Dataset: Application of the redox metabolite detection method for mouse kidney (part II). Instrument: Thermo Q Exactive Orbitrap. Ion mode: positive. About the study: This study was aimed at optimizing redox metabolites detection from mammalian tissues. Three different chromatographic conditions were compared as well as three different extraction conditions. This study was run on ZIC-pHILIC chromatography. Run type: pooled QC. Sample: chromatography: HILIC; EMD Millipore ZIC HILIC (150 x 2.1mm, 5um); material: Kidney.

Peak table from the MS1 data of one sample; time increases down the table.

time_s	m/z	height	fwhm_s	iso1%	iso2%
110	198.146	2.9e5	13	-	-
110	92.620	2.6e5	9	-	-
110	81.393	2.4e5	14	-	-
110	557.287	2.3e5	10	-	-
110	882.598	2.2e5	12	-	-
110	92.508	2.1e5	7	-	-
110	85.174	1.7e5	12	-	-
112	820.582	8.3e5	17	82	-
112	754.538	6.5e5	16	57	-
112	88.286	5.9e5	17	-	-
112	92.733	5.2e5	20	-	-
112	796.582	5.2e5	19	-	-
112	716.522	4.9e5	23	-	-
112	89.954	4.9e5	10	-	-
112	879.572	4.7e5	12	80	-
112	92.731	4.3e5	20	-	-
112	201.641	3.7e5	12	-	-
112	87.841	3.4e5	17	-	-
112	84.950	3.4e5	19	-	-
112	844.525	3.2e5	16	-	-
112	716.556	3.2e5	12	-	-
112	718.539	3.1e5	19	-	-
112	91.067	3.0e5	17	-	-
112	364.342	3.0e5	7	-	-
112	90.176	2.9e5	20	-	-
112	91.066	2.8e5	19	-	-
112	86.728	2.8e5	23	-	-
112	89.393	1.7e5	9	-	-
112	338.341	1.7e5	13	-	-
113	84.395	8.0e5	20	-	-
113	770.562	7.7e5	29	-	-
113	772.583	7.3e5	19	-	-
113	87.176	6.8e5	17	-	-
113	806.669	5.7e5	16	-	-
113	344.261	5.3e5	9	-	-
113	87.399	5.2e5	33	-	-
113	692.558	4.7e5	16	-	-
113	84.620	4.5e5	32	-	-
113	822.562	4.2e5	12	-	-
113	84.619	3.9e5	19	-	-
113	774.598	3.6e5	17	-	-
113	722.511	3.4e5	10	-	-
113	87.287	3.0e5	19	-	-
113	758.220	2.8e5	12	-	-
113	87.840	2.8e5	16	-	-
113	87.286	2.8e5	19	-	-
113	81.394	2.7e5	17	-	-
113	86.726	2.7e5	16	-	-
113	92.843	2.7e5	19	-	-
113	90.178	2.6e5	22	-	-
113	87.510	2.5e5	17	-	-
113	754.570	2.5e5	14	-	-
113	538.163	2.4e5	12	-	-
113	85.062	2.4e5	10	-	-
113	87.511	2.4e5	17	-	-
113	85.398	2.4e5	19	-	-
113	85.061	2.4e5	10	-	-
113	89.952	2.3e5	15	-	-
113	84.061	2.2e5	14	-	-
113	297.082	2.0e5	12	-	-
113	85.393	1.8e5	15	-	-
113	84.060	1.7e5	14	-	-
114	442.037	9.1e5	12	-	-
114	814.624	5.5e5	12	-	-
114	470.068	3.6e5	9	-	-
114	399.250	3.4e5	16	-	-
114	85.397	1.9e5	17	-	-
114	84.731	1.5e5	6	-	-
116	720.554	7.8e5	29	-	-
116	740.557	4.4e5	17	-	-
116	765.618	3.8e5	19	-	-
117	707.541	9.2e5	17	-	-
117	332.206	6.3e5	12	-	-
117	77.949	4.3e5	23	-	-
117	428.021	2.4e5	6	-	-
119	361.273	8.5e5	15	-	-
119	81.618	8.4e5	35	-	-
119	81.617	6.6e5	29	-	-
119	678.470	6.1e5	13	34	-
119	84.507	6.0e5	35	-	-
119	77.950	5.4e5	26	-	-
119	434.084	5.1e5	10	-	-
119	78.286	5.0e5	32	-	-
119	555.292	4.0e5	16	-	-
119	554.287	3.9e5	12	-	-
119	594.377	3.9e5	12	-	-
119	279.159	3.7e5	12	-	-
119	81.730	3.6e5	23	-	-
119	570.283	3.5e5	9	-	-
119	369.428	2.9e5	9	-	-
119	596.334	2.6e5	13	-	-
119	92.509	2.2e5	7	-	-
119	753.563	2.0e5	6	-	-
119	757.621	1.9e5	12	-	-
120	763.596	8.8e5	29	-	-
120	78.173	8.6e5	23	-	-
120	526.313	7.9e5	17	32	-
120	546.283	7.3e5	10	-	-
120	480.405	6.1e5	15	-	-
120	219.195	5.7e5	10	-	-
120	622.408	5.0e5	12	-	-
120	474.358	4.9e5	10	-	-
120	814.626	4.2e5	12	-	-
120	567.385	4.1e5	15	-	-
120	608.392	4.0e5	9	-	-
120	636.423	3.7e5	9	-	-
120	482.420	3.2e5	9	-	-
122	456.405	9.1e5	10	-	-
122	785.651	7.5e5	32	-	-
122	345.274	6.5e5	10	-	-
122	548.371	6.2e5	12	-	-
122	581.364	4.5e5	12	-	-
122	580.433	3.3e5	7	-	-
122	603.292	3.1e5	7	-	-
122	184.069	2.5e5	14	-	-
122	478.389	2.5e5	6	-	-
122	158.096	2.0e5	12	-	-
123	158.154	5.8e5	9	-	-
123	236.222	5.8e5	10	-	-
123	790.618	4.7e5	20	-	-
123	675.542	4.3e5	12	-	-
123	78.285	4.2e5	35	-	-
123	572.334	4.0e5	10	-	-
123	645.303	3.8e5	9	-	-
123	277.100	3.2e5	6	-	-
123	815.690	3.0e5	7	-	-
123	78.061	2.7e5	12	-	-
123	661.491	2.5e5	6	-	-
125	466.329	7.0e5	23	-	-
125	510.391	6.3e5	19	-	-
125	208.191	4.3e5	6	-	-
125	273.253	3.3e5	7	-	-
126	480.344	8.3e5	23	-	-
126	764.614	8.0e5	36	-	-
126	219.122	7.9e5	13	-	-
126	414.358	6.7e5	16	-	-
126	464.313	5.8e5	10	-	-
127	438.298	8.5e5	16	-	-
127	613.351	8.2e5	10	-	-
127	506.361	6.9e5	20	-	-
127	478.328	5.0e5	16	-	-
127	272.131	4.6e5	7	-	-
129	786.656	4.5e5	19	-	-
130	422.324	8.3e5	28	-	-
130	440.337	7.5e5	19	-	-
130	239.998	7.0e5	15	-	-
130	165.046	4.7e5	15	-	-
130	386.326	3.4e5	13	-	-
132	496.377	9.3e5	13	-	-
132	152.026	7.9e5	10	-	-
132	442.353	7.6e5	18	-	-
132	731.606	7.0e5	50	-	-
132	414.131	6.9e5	12	-	-
132	189.046	6.1e5	18	-	-
132	91.769	4.2e5	20	-	-
133	240.196	8.4e5	13	-	-
133	151.031	6.9e5	15	-	-
133	166.041	6.0e5	10	-	-
133	165.010	5.6e5	18	-	-
133	244.190	5.1e5	9	-	-
133	534.295	5.0e5	19	-	-
133	129.070	4.1e5	16	-	-
135	468.308	6.5e5	16	-	-
135	444.368	6.3e5	16	-	-
135	348.064	5.5e5	10	-	-
135	149.023	4.4e5	15	-	-
135	237.092	3.9e5	13	-	-
136	416.337	9.0e5	21	-	-
136	146.117	6.8e5	7	-	-
136	249.115	5.8e5	7	-	-
138	225.081	6.3e5	15	-	-
138	180.102	4.7e5	9	-	-
139	300.289	8.4e5	19	27	-
139	721.592	4.6e5	15	-	-
139	227.078	4.5e5	7	-	-
139	414.321	3.7e5	13	-	-
139	750.542	3.2e5	26	-	-
141	180.065	7.3e5	19	-	-
141	342.264	5.3e5	7	-	-
141	203.139	4.5e5	7	-	-
141	744.555	4.0e5	10	-	-
141	388.254	3.9e5	10	-	-
141	210.196	3.0e5	13	-	-
141	165.028	2.9e5	13	-	-
142	814.687	7.2e5	70	-	-
142	230.066	6.6e5	9	-	-
142	237.196	6.0e5	12	-	-
142	211.169	4.4e5	9	-	-
142	219.195	3.8e5	12	-	-
144	333.021	8.2e5	9	-	-
144	344.228	6.1e5	7	-	-
144	388.305	5.6e5	15	-	-
144	298.274	5.1e5	12	-	-
144	384.274	4.7e5	9	-	-
144	362.254	4.5e5	9	-	-
144	386.290	4.1e5	9	-	-
144	164.074	4.1e5	7	-	-
144	223.169	3.6e5	7	-	-
144	163.133	2.9e5	219	-	-
144	195.101	2.0e5	12	-	-
